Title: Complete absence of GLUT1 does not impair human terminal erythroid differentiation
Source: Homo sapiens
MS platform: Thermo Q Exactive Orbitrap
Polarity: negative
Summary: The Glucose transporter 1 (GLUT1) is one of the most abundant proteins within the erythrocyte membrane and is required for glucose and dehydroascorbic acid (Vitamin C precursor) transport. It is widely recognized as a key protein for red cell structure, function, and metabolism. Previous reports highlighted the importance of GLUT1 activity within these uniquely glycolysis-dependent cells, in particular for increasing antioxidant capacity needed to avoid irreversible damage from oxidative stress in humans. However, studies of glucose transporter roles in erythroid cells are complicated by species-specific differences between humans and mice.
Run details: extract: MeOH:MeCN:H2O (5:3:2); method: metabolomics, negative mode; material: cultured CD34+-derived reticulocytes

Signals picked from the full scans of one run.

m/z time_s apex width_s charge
118.9254 158 8.3e4 23 -
239.0591 160 3.0e6 2 1
223.0276 160 1.9e6 2 1
279.2326 160 1.4e6 2 1
313.0783 160 9.1e5 2 -
240.0579 160 3.6e5 2 1
224.0272 160 2.4e5 2 1
297.0468 160 1.8e5 3 -
314.0774 160 1.8e5 2 -
581.1399 160 1.2e5 2 1
315.0748 160 1.2e5 2 1
571.1110 160 1.1e5 2 1
91.0204 160 4.4e5 2 -
311.2954 160 1.6e5 4 1
118.9253 160 8.2e4 2 -
241.2168 161 6.6e5 2 1
241.2168 164 9.9e5 2 1
305.2484 164 1.3e5 2 1
568.3615 165 2.1e5 10 1
722.5128 165 1.5e5 19 1
582.3774 165 1.0e5 10 1
558.3326 165 8.0e4 10 -
534.4085 168 2.9e5 40 1
474.3874 168 1.4e5 40 1
533.4057 169 7.6e5 40 -
473.3846 169 4.0e5 40 -
331.2641 170 8.7e4 2 1
267.2327 171 1.3e5 6 1
399.3225 173 7.4e4 2 1
134.8932 173 7.5e6 4 -
136.8903 173 2.5e6 4 -
135.8934 173 8.4e5 4 1
132.8988 173 3.9e5 4 -
150.8883 174 6.7e4 6 -
677.5493 175 1.3e6 5 1
485.2724 175 7.6e5 2 1
429.2129 175 5.0e5 4 1
587.3389 175 3.2e5 6 1
265.1477 175 2.4e5 8 1
311.1685 175 2.3e5 7 1
325.1840 175 2.1e5 10 1
194.9049 175 1.4e5 6 -
704.5685 175 1.3e5 8 1
339.1997 175 1.1e5 7 1
614.3578 175 8.8e4 7 1
748.5284 175 1.8e5 33 -
297.1527 175 8.2e4 6 1
536.3804 175 6.8e4 25 -
187.0965 176 8.2e4 4 -
255.2325 176 1.9e7 2 1
585.5281 176 3.9e5 2 1
355.1581 177 3.9e5 3 1
281.2483 179 2.2e6 2 1
381.2284 183 1.0e5 2 1
313.0782 184 1.9e5 3 -
166.9925 184 9.8e4 61 -
99.9241 184 8.2e4 27 -
91.0204 184 1.0e5 2 -
269.2483 186 4.6e5 3 1
365.2643 188 6.6e5 43 1
701.5937 188 3.0e5 17 -
749.5319 188 9.3e4 29 -
367.2612 189 2.3e5 43 -
269.2483 191 5.8e5 2 1
283.2638 209 1.5e7 2 1
613.5592 209 2.6e5 3 1
379.2520 209 8.0e4 3 1
132.8664 214 1.4e5 17 -
343.1704 214 8.2e4 20 -
134.8636 214 7.6e4 38 -
158.9378 218 9.4e5 51 -
341.1736 218 2.1e5 20 -
951.5751 218 5.5e5 3 1
915.5986 218 4.8e5 2 1
512.3607 219 1.5e5 20 -
114.9326 221 7.5e5 12 -
305.1971 221 6.7e5 8 1
221.1208 221 8.8e4 9 -
417.3402 221 7.1e4 7 -
365.2181 221 2.3e5 7 1
256.2359 221 1.2e5 11 -
83.0234 222 4.3e5 17 1
239.0771 222 3.5e5 19 -
99.9241 222 1.7e5 16 -
87.0071 222 1.4e5 8 -
128.0087 222 1.4e5 7 -
116.9270 222 1.6e7 13 -
117.9271 222 1.6e6 13 1
509.3611 222 1.1e6 20 1
519.3900 222 9.3e5 7 1
533.4057 222 9.2e5 7 1
677.5492 222 7.4e5 8 1
701.5937 222 5.3e5 6 1
473.3845 222 4.8e5 7 1
118.9254 222 2.8e5 12 -
351.2026 222 2.0e5 8 1
737.5371 222 2.0e5 7 1
443.2417 222 1.5e5 8 1
641.5722 222 1.5e5 6 1
710.4703 222 1.4e5 6 2
